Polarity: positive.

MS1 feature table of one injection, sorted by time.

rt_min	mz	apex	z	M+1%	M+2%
0.92	132.102	3.3e4	1	8	-
0.92	86.097	3.2e4	1	7	-
0.96	236.070	2.0e4	-	-	-
0.97	176.038	1.7e4	-	-	-
0.99	399.109	1.4e4	1	15	-
0.99	268.016	6.7e3	-	-	-
1.00	132.102	9.7e4	1	6	-
1.00	300.005	8.3e3	-	-	-
1.00	275.090	7.0e3	-	-	-
1.00	216.056	7.3e4	1	8	-
1.00	86.097	5.1e4	1	5	-
1.00	301.143	2.8e4	1	11	-
1.00	432.237	2.8e4	1	18	3
1.00	347.149	2.3e4	1	17	3
1.00	319.152	1.8e4	1	12	-
1.00	399.113	1.6e4	1	13	-
1.00	470.185	1.5e4	1	17	-
1.00	234.065	1.0e4	-	-	-
1.00	364.139	9.0e3	-	-	-
1.00	200.076	8.7e3	1	22	16
1.02	298.045	1.0e5	-	-	-
1.02	232.930	1.0e5	-	-	-
1.02	88.953	2.9e4	-	-	-
1.02	77.038	1.8e4	-	-	-
1.02	273.955	1.7e4	-	-	-
1.02	198.940	1.6e4	-	-	-
1.02	88.022	1.2e4	-	-	-
1.02	280.097	1.1e4	-	-	-
1.02	220.876	1.1e4	-	-	-
1.02	151.035	1.0e4	-	-	-
1.02	231.910	9.8e3	-	-	-
1.02	91.053	9.3e3	-	-	-
1.03	651.105	7.3e3	-	-	-
1.03	385.127	1.0e4	-	-	-
1.04	613.158	2.5e4	1	23	12
1.05	326.057	5.1e4	2	23	-
1.05	345.029	2.1e4	2	24	-
1.05	484.116	1.5e4	-	-	-
1.05	327.054	8.6e3	-	-	-
1.07	165.047	7.0e3	-	-	-
1.11	189.007	1.1e4	-	-	-
1.13	273.951	9.3e3	-	-	-
1.14	121.064	6.9e3	-	-	-
1.14	218.049	1.0e4	-	-	-
1.14	158.961	7.0e3	-	-	-
1.17	130.966	1.4e4	-	-	-
1.20	218.151	9.4e3	-	-	-
1.20	255.945	6.7e3	-	-	-
1.24	255.942	7.1e3	-	-	-
1.25	290.086	4.1e4	1	11	-
1.31	218.148	1.2e4	-	-	-
1.38	236.070	3.0e4	-	-	-
1.38	110.008	2.9e4	-	-	-
1.47	322.053	8.4e3	-	-	-
1.47	152.056	8.5e4	1	6	-
1.47	306.081	2.5e4	-	-	-
1.48	284.099	1.5e4	1	12	-
1.48	229.152	8.1e3	-	-	-
1.48	574.160	6.7e3	-	-	-
1.48	559.150	8.3e4	1	21	4
1.48	159.027	1.3e4	-	-	-
1.48	371.050	7.5e3	1	24	-
1.49	353.040	2.1e4	1	14	-
1.49	220.999	1.4e4	-	-	-
1.49	307.045	1.0e5	1	10	-
1.52	238.886	9.4e4	-	-	-
1.52	298.044	9.2e4	1	15	-
1.52	241.981	3.2e4	-	-	-
1.52	316.054	3.0e4	-	-	-
1.52	88.953	2.6e4	-	-	-
1.52	141.001	2.3e4	-	-	-
1.52	198.940	1.7e4	-	-	-
1.52	77.038	1.6e4	-	-	-
1.52	318.877	1.2e4	-	-	-
1.52	100.111	1.0e4	-	-	-
1.52	88.022	1.0e4	-	-	-
1.52	220.876	9.9e3	-	-	-
1.52	280.097	9.8e3	-	-	-
1.54	255.945	8.0e3	-	-	-
1.58	158.961	6.9e3	-	-	-
1.61	214.090	6.6e4	-	-	-
1.65	215.092	7.4e3	-	-	-
1.67	235.049	7.1e3	-	-	-
1.69	290.944	8.8e3	-	-	-
1.72	273.955	1.3e4	-	-	-
1.73	203.034	1.1e4	-	-	-
1.74	118.122	1.0e4	-	-	-
1.74	220.023	7.3e3	-	-	-
1.75	143.998	1.2e5	-	-	-
1.75	160.987	1.6e4	-	-	-
1.76	128.019	2.3e4	-	-	-
1.77	79.018	8.4e3	-	-	-
1.77	257.975	7.3e3	1	20	23
1.78	188.066	5.9e4	1	7	1
1.78	134.117	1.3e4	1	8	-
1.80	137.107	1.6e4	1	10	-
1.81	255.942	8.3e3	-	-	-
1.83	185.023	7.0e3	-	-	-
1.84	192.066	7.1e3	-	-	-
1.85	236.070	1.5e4	-	-	-
1.86	255.945	8.5e3	-	-	-
1.87	346.033	9.2e3	-	-	-
1.87	167.012	8.8e3	-	-	-
1.88	355.038	7.4e3	2	23	-
1.88	153.040	8.4e3	-	-	-
1.89	254.161	7.5e3	-	-	-
1.90	131.049	1.9e4	1	11	-
1.90	263.071	1.2e4	-	-	-
1.90	534.193	9.1e3	-	-	-
1.90	245.061	6.7e3	-	-	-
1.91	95.050	7.7e4	1	5	-
1.91	118.065	7.2e4	-	-	-
1.91	250.038	7.1e4	-	-	-
1.91	369.110	6.2e4	1	16	-
1.91	120.336	6.1e4	-	-	-
1.91	149.060	4.1e4	1	10	-
1.91	102.046	3.6e4	-	-	-
1.91	91.054	2.9e4	1	8	-
1.91	119.072	2.5e4	-	-	-
1.91	572.137	2.1e4	-	-	-
1.91	120.879	1.9e4	-	-	-
1.91	267.029	1.8e4	-	-	-
1.91	93.070	1.7e4	-	-	-
1.91	77.038	1.7e4	1	7	-
1.91	204.033	1.5e4	-	-	-
1.91	302.001	1.3e4	-	-	-
1.91	188.068	1.2e4	1	11	-
1.91	333.990	1.2e4	1	12	-
1.91	234.059	1.1e4	1	26	-
1.91	453.065	9.2e3	1	23	-
1.91	391.093	8.7e3	-	-	-
1.91	117.056	8.7e3	-	-	-
1.91	247.128	8.1e3	-	-	-
1.92	439.597	8.5e3	-	-	-
1.92	573.143	1.0e4	-	-	-
1.92	279.096	1.0e4	-	-	-
1.93	306.050	1.2e4	-	-	-
1.93	152.056	1.1e4	-	-	-
1.93	112.050	9.1e3	-	-	-
1.93	310.176	7.5e3	1	21	-
1.93	462.102	7.5e3	-	-	-
1.93	320.096	7.1e4	1	13	-
1.94	336.068	1.1e4	-	-	-
1.94	367.151	1.3e4	1	22	-
1.96	236.073	9.0e3	-	-	-
1.96	240.102	7.8e3	-	-	-
1.97	488.235	6.1e4	1	19	3
1.97	250.093	3.6e4	1	10	-
1.97	263.593	1.6e4	-	-	-
1.97	136.062	1.5e4	-	-	-
1.97	342.166	7.3e3	-	-	-
1.97	574.128	2.6e4	1	17	-
1.97	306.543	1.1e4	2	29	-
1.98	305.085	1.1e4	-	-	-
1.98	282.119	2.7e4	1	10	-
1.98	465.704	6.6e3	2	47	-
1.99	479.727	8.8e3	2	44	-
2.01	364.872	3.6e4	1	7	-
2.01	364.877	3.4e4	3	55	-
2.02	88.952	2.4e4	-	-	-
2.02	198.940	1.7e4	-	-	-
2.02	299.049	1.1e4	-	-	-
2.02	88.021	1.1e4	-	-	-
2.02	273.955	1.0e4	-	-	-
2.02	318.877	1.0e4	-	-	-
2.02	350.836	9.6e3	-	-	-
2.02	231.908	9.4e3	-	-	-
2.02	77.038	8.4e3	-	-	-
2.02	151.035	7.8e3	-	-	-
2.04	118.122	6.8e3	1	11	-
2.04	348.103	1.2e5	1	10	2
2.05	472.240	2.2e4	1	20	-
2.06	165.046	7.2e3	-	-	-
2.07	236.070	7.3e3	-	-	-
2.08	360.201	7.9e3	3	55	-
2.10	261.067	1.4e4	-	-	-
2.11	239.085	2.0e4	-	-	-
2.11	195.122	2.0e4	-	-	-
2.11	217.369	1.5e4	-	-	-
2.11	220.117	2.5e4	-	-	-
2.11	233.077	1.4e4	-	-	-
2.11	117.039	7.8e3	-	-	-
2.11	242.097	6.7e3	-	-	-
2.12	219.108	6.9e3	-	-	-
2.13	230.141	9.5e4	1	11	-
2.14	384.116	1.2e5	1	13	2
2.14	252.074	2.0e4	-	-	-
2.15	424.196	1.3e4	2	42	-
2.15	247.128	1.6e4	-	-	-
2.18	406.234	7.7e3	-	-	-
2.20	207.110	1.9e4	1	9	-
2.20	218.151	6.7e3	-	-	-
2.20	142.976	2.5e4	-	-	-
2.21	255.942	1.1e4	-	-	-
2.22	232.154	7.0e4	1	11	-
2.22	139.018	9.1e3	-	-	-
2.22	417.244	1.7e4	1	21	-
2.23	365.213	2.5e4	2	38	-
2.24	302.195	4.6e4	1	15	-
2.26	185.022	9.3e3	-	-	-
2.26	164.094	1.1e4	-	-	-
2.26	391.227	9.0e3	3	73	-
2.27	296.136	9.6e4	1	11	-
2.27	391.231	9.6e3	3	69	-
2.27	229.152	7.9e3	-	-	-
2.28	255.945	1.2e4	-	-	-
2.28	240.067	9.4e4	1	14	-
2.28	454.740	9.3e3	2	54	-
2.28	279.092	6.8e3	-	-	-
2.28	297.494	6.8e3	3	49	-
2.29	151.023	2.7e4	-	-	-
2.30	298.097	1.2e5	1	10	4
2.30	136.062	2.8e4	-	-	-
2.30	239.149	1.3e4	-	-	-
2.30	320.078	9.4e3	-	-	-
2.30	262.133	1.1e4	-	-	-
2.30	477.257	8.0e3	3	88	-
2.31	504.228	1.6e4	1	21	-
2.31	271.592	1.1e4	-	-	-
2.31	568.744	1.2e4	2	52	-
2.32	557.753	1.1e4	2	53	-
2.33	229.155	1.5e4	-	-	-
2.33	346.223	1.1e4	1	19	-
2.33	485.358	4.9e4	1	25	-
2.33	243.184	2.8e4	-	-	-
2.33	304.023	2.7e4	-	-	-
2.33	319.997	1.1e4	-	-	-
2.34	205.097	1.1e5	1	11	1
2.34	170.060	8.2e4	1	11	-
2.34	159.092	5.8e4	-	-	-
2.34	143.074	5.5e4	-	-	-
2.34	188.318	5.2e4	-	-	-
2.34	178.135	5.2e4	1	10	-
2.34	117.058	4.9e4	-	-	-
2.34	132.081	4.5e4	1	11	-
2.34	115.055	4.2e4	1	12	-
2.34	289.049	3.3e4	1	17	-
2.34	142.065	2.6e4	-	-	-
2.34	130.064	2.6e4	1	12	-
2.34	447.134	1.7e4	-	-	-
2.34	622.073	1.4e4	2	93	-
2.34	306.039	1.4e4	1	13	-
2.34	160.076	1.2e4	-	-	-
2.34	442.991	1.1e4	2	52	-
2.34	284.071	9.8e3	-	-	-
2.34	373.001	9.0e3	-	-	-
2.34	498.263	7.7e3	-	-	-
2.34	341.013	6.8e3	-	-	-
2.34	227.078	2.8e4	1	14	-
2.34	622.328	2.0e4	-	-	-
2.34	442.996	1.3e4	2	42	-
2.34	498.068	1.2e4	-	-	-
2.34	443.244	1.1e4	-	-	-
2.34	497.865	8.2e3	-	-	-
2.34	622.827	7.1e3	-	-	-
2.35	590.316	2.1e4	-	-	-
2.35	439.241	9.1e3	3	62	-
2.36	590.062	1.2e4	-	-	-
2.37	386.630	3.2e4	2	33	-
2.37	734.301	3.1e4	-	-	-
2.37	405.601	7.0e3	-	-	-
2.38	143.997	6.2e4	-	-	-
2.38	441.331	9.9e3	-	-	-
2.38	577.263	8.8e3	1	35	-
2.38	221.169	7.1e3	-	-	-
2.38	475.505	1.5e4	-	-	-
2.38	475.256	1.4e4	2	50	-
2.38	633.332	8.5e3	3	100	-
2.40	437.261	1.9e4	2	46	-
2.41	472.924	1.3e4	3	76	-
2.42	329.693	1.4e4	2	39	-
2.42	261.143	3.9e4	-	-	-
2.43	547.624	2.1e4	3	90	-
2.43	378.631	8.1e3	2	35	-
2.43	718.309	6.6e3	1	39	-
2.44	305.158	1.0e5	1	10	-
2.44	283.175	3.1e4	-	-	-
2.45	155.155	2.1e4	1	11	-
2.45	504.934	1.7e4	3	88	-
2.45	505.268	1.3e4	3	50	-
2.47	437.729	1.0e4	2	51	-
2.47	239.966	6.7e3	-	-	-
2.49	384.773	1.0e4	2	45	-
2.50	174.021	2.0e4	1	9	-
2.50	279.092	6.9e3	-	-	-
2.50	128.019	1.5e4	-	-	-
2.52	232.930	1.1e5	-	-	-
2.52	241.981	3.7e4	-	-	-
2.52	88.952	2.3e4	-	-	-
2.52	198.939	1.8e4	-	-	-
2.52	188.920	1.5e4	-	-	-
2.52	318.878	1.3e4	-	-	-
2.52	231.908	1.1e4	-	-	-
2.52	558.289	8.3e3	-	-	-
2.52	100.112	8.2e3	-	-	-
2.52	101.949	7.5e3	-	-	-
2.52	280.096	6.7e3	-	-	-
2.52	120.079	6.6e3	-	-	-
2.52	585.374	1.6e4	1	29	-
2.53	510.584	7.1e3	3	85	-
2.54	295.129	1.4e4	1	14	-
2.54	195.088	1.3e4	-	-	-
2.55	130.159	9.9e3	-	-	-
2.56	327.200	6.1e4	1	13	-
2.56	344.228	4.1e4	1	13	-
2.57	555.584	7.1e3	3	83	-
2.58	358.197	1.7e4	-	-	-
2.58	272.933	7.6e3	-	-	-
2.59	246.170	1.0e4	-	-	-
2.60	660.775	2.6e4	-	-	-
2.60	828.585	2.5e4	-	-	-
2.60	660.916	2.5e4	-	-	-
2.60	770.737	2.3e4	-	-	-
2.60	770.567	2.3e4	3	98	-
2.60	621.320	2.1e4	-	-	-
2.60	660.631	2.0e4	-	-	-
2.60	661.062	1.7e4	-	-	-
2.60	771.067	1.6e4	-	-	-
2.60	679.215	1.4e4	-	-	-
2.60	678.927	1.2e4	-	-	-
2.60	661.204	1.0e4	-	-	-
2.60	578.556	9.8e3	-	-	-
2.60	679.355	9.3e3	-	-	-
2.60	770.398	8.4e3	-	-	-
2.60	660.489	8.3e3	-	-	-
2.60	924.884	8.2e3	-	-	-
2.60	679.504	7.4e3	-	-	-
2.61	709.937	9.3e4	-	-	-
2.61	710.078	8.9e4	-	-	-
2.61	828.091	6.7e4	-	-	-
2.61	710.221	6.2e4	-	-	-
2.61	709.794	6.0e4	1	6	3
2.61	828.421	4.8e4	-	-	-
2.61	827.926	4.4e4	3	141	-
2.61	710.364	4.0e4	-	-	-
2.61	621.446	2.1e4	-	-	-
2.61	709.651	2.1e4	1	46	9
2.61	621.573	2.1e4	-	-	-
2.61	710.506	1.9e4	-	-	-
2.61	621.196	1.6e4	2	68	-
2.61	993.702	1.4e4	-	-	-
2.61	993.504	1.4e4	-	-	-
2.61	679.067	1.4e4	-	-	-
2.61	834.581	1.3e4	-	-	-
2.61	749.386	1.3e4	3	72	-
2.61	828.752	1.2e4	-	-	-
2.61	670.923	1.2e4	-	-	-
2.61	578.431	1.2e4	-	-	-
2.61	792.072	1.2e4	-	-	-
2.61	993.305	1.1e4	1	29	-
2.61	749.218	1.1e4	2	83	-
2.61	642.333	1.0e4	-	-	-
2.61	671.063	1.0e4	-	-	-
2.61	993.906	9.8e3	-	-	-
2.61	715.364	9.3e3	-	-	-
2.61	782.575	9.3e3	-	-	-
2.61	715.503	8.7e3	-	-	-
2.61	791.911	8.5e3	3	123	-
2.61	642.768	8.4e3	-	-	-
2.61	578.184	8.1e3	-	-	-
2.61	792.411	8.0e3	-	-	-
2.61	320.956	7.9e3	-	-	-
2.61	994.105	7.8e3	-	-	-
2.61	621.072	7.2e3	-	-	-
2.61	671.209	7.1e3	-	-	-
2.61	562.421	6.9e3	-	-	-
2.61	782.411	6.8e3	2	84	-
2.61	924.679	6.7e3	-	-	-
2.61	652.806	6.6e4	2	65	-
2.61	207.148	3.5e4	1	13	-
2.61	448.188	1.8e4	3	65	-
2.61	827.750	1.3e4	-	-	-
2.61	642.623	1.3e4	-	-	-
2.61	749.563	1.2e4	-	-	-
2.61	237.005	1.2e4	1	12	-
2.61	642.343	1.2e4	-	-	-
2.61	562.296	7.8e3	-	-	-
2.62	745.418	2.8e4	1	29	7
2.62	392.187	1.5e4	2	37	-
2.62	373.214	1.2e4	2	39	-
2.63	574.498	1.1e4	-	-	-
2.63	574.694	9.3e3	-	-	-
2.63	520.506	8.3e3	-	-	-
2.63	574.294	7.2e3	-	-	-
2.63	456.648	8.6e3	-	-	-
2.64	699.218	1.0e4	1	29	-
2.65	350.110	5.3e4	2	28	-
2.65	369.084	1.4e4	2	30	-
2.65	661.265	1.4e4	1	32	-
2.65	683.246	1.1e4	1	29	-
2.65	572.219	7.7e3	-	-	-
2.65	342.122	7.6e3	2	50	-
2.65	501.183	7.0e3	-	-	-
2.66	388.253	1.2e5	1	14	3
2.66	371.228	6.3e4	1	14	-
2.66	409.182	1.3e4	-	-	-
2.67	593.906	1.9e4	-	-	-
2.67	593.708	1.1e4	1	15	-
2.67	594.306	9.6e3	-	-	-
2.67	594.106	1.3e4	-	-	-
